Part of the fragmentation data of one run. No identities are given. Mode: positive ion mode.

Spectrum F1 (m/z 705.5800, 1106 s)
strong (>30%): 184.102
medium (5-30%): 185.058 687.698 186.064 686.703

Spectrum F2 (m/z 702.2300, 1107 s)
strong (>30%): 357.068 355.071 356.070 223.064
medium (5-30%): 281.051 431.086 361.027 285.010 343.017 283.049 359.029 299.060 341.019 225.056 287.007 301.058 373.104 282.050 300.062 149.046 371.097 184.074

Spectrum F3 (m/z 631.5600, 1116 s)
strong (>30%): 342.333
medium (5-30%): 343.259 272.237 271.241

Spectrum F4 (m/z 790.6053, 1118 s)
strong (>30%): 184.073
medium (5-30%): 649.520 605.542

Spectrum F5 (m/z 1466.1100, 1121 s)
strong (>30%): 733.640 732.701 734.580
medium (5-30%): 747.638 746.660 748.617 916.702

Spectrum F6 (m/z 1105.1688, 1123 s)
strong (>30%): 999.065 1071.006 1054.964 967.155 983.080
medium (5-30%): 998.178 1089.085 1041.185 966.185 754.790 999.699 953.089
weak (<5%): 982.146 893.209 997.292

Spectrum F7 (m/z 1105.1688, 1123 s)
strong (>30%): 998.181 1070.237 1054.260 966.293 982.209
medium (5-30%): 997.082 981.452 892.128 1069.188 999.135 980.191 738.330 1040.103 670.160 1053.598
weak (<5%): 965.462 1088.078

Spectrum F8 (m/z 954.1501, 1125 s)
strong (>30%): 728.922 149.045 594.936 654.904 460.952 534.969 400.985
medium (5-30%): 221.084 742.974 668.955 281.051 299.062 344.976 147.065 341.019 418.995 225.043 167.055 359.028 640.849 326.966 285.009

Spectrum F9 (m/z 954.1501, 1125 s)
strong (>30%): 905.093 831.054
medium (5-30%): 921.040 919.148 847.058 937.044 817.070
weak (<5%): 743.035 849.128

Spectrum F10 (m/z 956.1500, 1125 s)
strong (>30%): 907.119 833.110
medium (5-30%): 938.876 922.966 921.148 848.954 819.043 906.227 832.278
weak (<5%): 851.054

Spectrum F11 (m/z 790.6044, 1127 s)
strong (>30%): 184.073
medium (5-30%): 649.522 95.085 605.540 623.414 545.380 774.278 654.185 718.924 706.074 656.032 254.237 487.152 716.898 131.083 156.969

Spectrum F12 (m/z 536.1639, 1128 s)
strong (>30%): 281.051 299.062 415.037 149.045
medium (5-30%): 344.977 341.018 359.029 221.085 223.064 326.966 147.066 167.056 239.095
weak (<5%): 225.043

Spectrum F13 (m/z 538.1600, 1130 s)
strong (>30%): 521.131 505.120
medium (5-30%): 520.174 283.057 281.076 504.211 282.069

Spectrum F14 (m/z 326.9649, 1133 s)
strong (>30%): 309.196 308.172 251.135 173.197
medium (5-30%): 123.095 271.248 155.186 167.041 263.296 174.933 285.119 164.013 125.103 139.183 157.171 292.271 161.059 99.108 221.098 166.182 215.175
weak (<5%): 194.156

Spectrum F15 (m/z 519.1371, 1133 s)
strong (>30%): 281.051 299.062 149.045 344.977
medium (5-30%): 415.038 326.966 221.085 147.066 341.019 359.028 167.055 223.064 225.044
weak (<5%): 239.096

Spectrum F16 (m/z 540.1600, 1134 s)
strong (>30%): 283.049 301.059 419.033 149.045 151.042 285.046 303.057 302.059 284.049 281.051
medium (5-30%): 417.035 300.062 282.051 418.034 299.062 346.973 348.972 150.044 343.015 361.026 223.079 167.056

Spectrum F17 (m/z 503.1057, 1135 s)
strong (>30%): 149.045 281.051 299.062 344.977 415.037
medium (5-30%): 221.084 326.966 147.066 167.055 341.018 359.029 239.095

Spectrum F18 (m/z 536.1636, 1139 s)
strong (>30%): 281.051 299.062 149.045 415.037
medium (5-30%): 344.976 359.028 221.084 341.018 147.066 223.064 326.966 167.055
weak (<5%): 239.095 225.043

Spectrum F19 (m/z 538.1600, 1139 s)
strong (>30%): 283.048 149.045 417.034 301.059 281.051 299.061 282.051 300.062
medium (5-30%): 346.974 151.042 343.014 361.026 147.065 415.037 416.037 221.084 223.065 328.963 150.044 167.055 344.977 341.017

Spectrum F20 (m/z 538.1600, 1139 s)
strong (>30%): 521.125 505.104
medium (5-30%): 283.033 281.032
weak (<5%): 520.141 282.071

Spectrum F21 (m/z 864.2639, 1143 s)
strong (>30%): 184.073 355.070 237.080
medium (5-30%): 285.010 359.030 281.051 341.018 299.063 777.127 225.045 699.147
weak (<5%): 588.553 192.108 587.410 844.138 672.663 394.715

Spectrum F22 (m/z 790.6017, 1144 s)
strong (>30%): 649.640
medium (5-30%): 732.684 605.650

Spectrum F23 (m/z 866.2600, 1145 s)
strong (>30%): 817.299 355.068 357.129 831.210
medium (5-30%): 816.607 505.127 356.069 445.200 579.228 429.063 447.082 431.044 430.143 371.183 503.166 734.648 281.095 577.271 372.082 504.189 341.189 446.205

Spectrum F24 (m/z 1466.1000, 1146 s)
strong (>30%): 733.680 732.692 734.661
medium (5-30%): 747.651 746.671 748.694 916.766
weak (<5%): 1407.205

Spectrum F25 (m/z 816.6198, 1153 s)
strong (>30%): 758.714 631.735
medium (5-30%): 675.750 630.668 629.738 773.471

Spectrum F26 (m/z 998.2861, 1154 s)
strong (>30%): 963.281 503.133 429.083 355.034 962.594 371.029
medium (5-30%): 281.144 445.135 340.991 519.236 267.033 961.403 299.003 284.986
weak (<5%): 358.965 415.125 741.083 725.103

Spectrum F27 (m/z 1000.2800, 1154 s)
strong (>30%): 965.168 355.032 429.079 505.163
medium (5-30%): 430.127 431.174 503.143 504.136 281.094 356.052 357.105 371.155 340.986 373.080 445.207 282.072 283.039 342.021 447.123 949.263 446.208 372.012

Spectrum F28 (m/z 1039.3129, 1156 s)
strong (>30%): 1008.860 993.529 809.749 781.796 593.397 476.739 309.276 783.616 595.158 743.277 782.647 804.703 950.887 405.208 758.606 737.717 777.763 721.812 817.516 749.608 981.062 953.591

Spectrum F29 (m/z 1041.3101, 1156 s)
strong (>30%): 926.921 1025.128 1023.592 911.113 865.788 965.914 571.570 953.280 981.968 792.742 416.165 998.047 683.285
medium (5-30%): 523.937 425.236 804.198 689.294 862.979 790.905 982.808 697.626 996.751

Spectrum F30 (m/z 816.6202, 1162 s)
strong (>30%): 675.630 631.673 758.669
medium (5-30%): 630.891 629.764

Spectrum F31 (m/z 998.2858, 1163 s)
strong (>30%): 963.201 429.161 355.032 503.233 371.270 281.027 341.108
medium (5-30%): 445.175 267.108 961.562 519.286 325.054 979.938 785.005 830.728 939.664 549.839 251.110 782.385 980.890 268.971 963.874

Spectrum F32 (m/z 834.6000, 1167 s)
strong (>30%): 184.066
medium (5-30%): 371.082 355.054 445.092 429.032 775.562

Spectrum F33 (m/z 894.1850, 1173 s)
strong (>30%): 668.956 149.045 594.937 534.970 221.084
medium (5-30%): 460.952 400.985 281.051 147.066 299.062 239.095 167.055 225.043 344.976 608.989 285.010 359.028 475.002 418.995 341.017 326.965
weak (<5%): 355.069

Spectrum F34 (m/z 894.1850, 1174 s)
strong (>30%): 859.260 877.184 845.162
medium (5-30%): 861.114 757.135 858.110

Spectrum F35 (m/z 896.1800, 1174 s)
strong (>30%): 670.954 149.045 596.936 536.970
medium (5-30%): 221.085 669.956 594.938 462.951 147.066 595.933 239.095 299.062 167.055 534.970 281.049 460.952 461.957 535.974 225.042 668.953 151.043 400.986

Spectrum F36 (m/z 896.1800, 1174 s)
strong (>30%): 861.157 879.112 847.093
medium (5-30%): 863.287 759.090
weak (<5%): 862.470

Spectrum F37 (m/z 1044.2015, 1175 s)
strong (>30%): 994.183
medium (5-30%): 1010.275 993.509 906.152 1009.590

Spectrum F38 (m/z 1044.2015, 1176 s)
strong (>30%): 993.141
medium (5-30%): 1009.135 905.113

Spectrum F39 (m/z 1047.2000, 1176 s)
strong (>30%): 996.141
medium (5-30%): 1012.349 908.146 1011.658
weak (<5%): 907.076

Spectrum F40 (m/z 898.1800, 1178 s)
strong (>30%): 863.155 881.148 849.221
medium (5-30%): 865.183 848.439 791.141 775.217 761.118
weak (<5%): 861.498

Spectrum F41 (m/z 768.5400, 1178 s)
strong (>30%): 146.982 585.485 563.504
medium (5-30%): 709.478 184.073 627.526 768.551 340.293 339.289

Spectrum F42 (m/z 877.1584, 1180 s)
strong (>30%): 771.070 859.094 787.041
medium (5-30%): 845.111 746.677 757.093 860.066 577.454 789.012 759.684 683.132 861.181
weak (<5%): 789.768

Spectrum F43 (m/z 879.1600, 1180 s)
strong (>30%): 773.282 747.726 789.174 861.171 772.568
medium (5-30%): 847.319 746.774 791.311 759.082 788.246 792.729 771.105 863.226 819.716 748.892 862.044 787.314
weak (<5%): 830.796 846.486

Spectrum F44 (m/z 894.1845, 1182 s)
strong (>30%): 877.048 787.130 771.100
medium (5-30%): 859.178 845.200 861.200

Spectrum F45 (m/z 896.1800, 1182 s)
strong (>30%): 879.188 789.149 773.156 878.453 861.116
medium (5-30%): 847.102 863.200 788.140 772.264
weak (<5%): 877.101

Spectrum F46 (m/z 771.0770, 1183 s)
strong (>30%): 594.937 149.045 184.073 460.952
medium (5-30%): 221.084 146.982 281.051 299.062 608.988 147.065 647.501 587.491 239.095 167.056 400.985 225.043 565.510 534.967
weak (<5%): 711.488 285.009 344.978 475.004

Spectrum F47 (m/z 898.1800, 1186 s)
strong (>30%): 881.190 791.170 775.158
medium (5-30%): 880.286 863.235 790.233 774.365 789.125 865.177 849.137
weak (<5%): 879.030 773.315

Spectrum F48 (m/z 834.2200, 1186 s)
strong (>30%): 184.101 371.091 355.111 429.100 445.130 774.666
medium (5-30%): 341.046 267.006 281.100 285.011 775.666 650.628 447.077 773.917 359.062 223.102 649.643
weak (<5%): 651.623

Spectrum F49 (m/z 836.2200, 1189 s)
strong (>30%): 184.080
medium (5-30%): 371.154 373.180 447.165 431.123 355.088 372.139 445.051 429.080 357.160 185.065 356.183 430.101 341.028 651.640 776.512 446.173 266.976
weak (<5%): 342.942 285.077 749.648

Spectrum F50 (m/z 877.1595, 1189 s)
strong (>30%): 771.135 787.131 859.300 759.716 794.819 746.824 860.206 577.691 790.700 845.394
medium (5-30%): 789.234 861.304 858.434 601.664 795.673 757.122 840.740 831.746 841.911 819.886 502.537 689.587

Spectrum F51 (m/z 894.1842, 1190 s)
strong (>30%): 877.001 787.062
medium (5-30%): 771.100 845.103 859.126 861.105 878.080
weak (<5%): 808.708 757.078

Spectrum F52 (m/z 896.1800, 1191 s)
strong (>30%): 879.062 789.175
medium (5-30%): 773.148 847.133 861.240 877.711 788.294
weak (<5%): 810.682 835.624 787.122 863.125

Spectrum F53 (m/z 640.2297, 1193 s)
strong (>30%): 237.078
medium (5-30%): 311.103 371.052 385.054
weak (<5%): 459.113 355.048

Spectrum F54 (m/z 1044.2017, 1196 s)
strong (>30%): 1009.282 993.193 905.214
medium (5-30%): 937.120 921.322 1008.656 983.608 986.028 806.820
weak (<5%): 1025.986 1027.488 831.172

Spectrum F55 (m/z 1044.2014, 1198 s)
strong (>30%): 1011.262 907.290 995.235
medium (5-30%): 923.244 938.811 961.790 939.800 819.018 985.936 833.192 1028.761 1010.274 937.614 584.504 763.682 964.949 919.063 1001.932 981.637 794.844
weak (<5%): 806.718 833.801

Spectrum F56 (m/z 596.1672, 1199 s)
strong (>30%): 355.070 221.085
medium (5-30%): 285.010 281.051 299.062 149.045 400.985 239.095 415.037 266.999 418.995
weak (<5%): 344.977

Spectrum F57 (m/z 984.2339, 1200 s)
strong (>30%): 949.295 924.660 966.793 727.222 711.214 832.690 579.256 489.182 653.201 637.231 967.611 894.253 926.737 896.199 968.430 975.576 883.939
medium (5-30%): 925.687 355.117 966.069 953.156 563.202

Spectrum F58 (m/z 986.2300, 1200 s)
strong (>30%): 951.274 858.808 713.192 729.339 970.984 968.810 740.206 490.324 678.457 969.832 795.715 806.724 967.808 846.999 926.577 811.858 657.989
medium (5-30%): 810.783 781.001 296.008 832.598 643.296

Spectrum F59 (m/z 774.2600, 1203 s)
strong (>30%): 184.091 445.132 371.112 355.099 725.205
medium (5-30%): 649.578 429.192 390.310 185.043 519.137 281.076 650.612 297.058 341.033 385.302 756.728 503.221
weak (<5%): 267.031

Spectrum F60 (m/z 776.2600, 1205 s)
strong (>30%): 184.073 355.070 357.068 356.071 285.009 299.062 341.017 281.051 635.500
medium (5-30%): 343.016 359.030 185.077 361.026 287.007 223.063 149.045 225.043 360.029 266.998 186.077 282.051 283.049

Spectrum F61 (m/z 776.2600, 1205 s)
strong (>30%): 727.122 447.116 371.091 373.072 445.124
medium (5-30%): 355.071 372.094 446.148 357.088 431.073 521.164 635.523 356.060 733.494 281.134 297.144 519.157 390.322 299.055 429.102 391.368 283.036

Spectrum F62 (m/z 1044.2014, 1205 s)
strong (>30%): 993.206 1009.141 984.755 832.867 905.256
medium (5-30%): 1026.014 937.134 806.843 1026.823 919.242 913.699 743.480 856.756 959.759 962.758 955.911 921.418 1014.956 827.722 817.038 484.345 922.589

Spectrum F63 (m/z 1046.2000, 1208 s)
strong (>30%): 995.024 1011.086
medium (5-30%): 907.133 833.175
weak (<5%): 1009.856 1013.086 1012.032 961.640

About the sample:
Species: Homo sapiens
Acquired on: LTQ Orbitrap Velos
Preparation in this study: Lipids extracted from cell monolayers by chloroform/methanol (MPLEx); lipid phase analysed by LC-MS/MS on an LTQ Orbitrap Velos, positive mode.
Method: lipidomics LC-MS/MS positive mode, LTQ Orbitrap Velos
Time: 8 h
Material: hepatocarcinoma cell line cells
Treatment: mock infection (no virus)
Extract: chloroform/methanol lipid phase (MPLEx)
Title: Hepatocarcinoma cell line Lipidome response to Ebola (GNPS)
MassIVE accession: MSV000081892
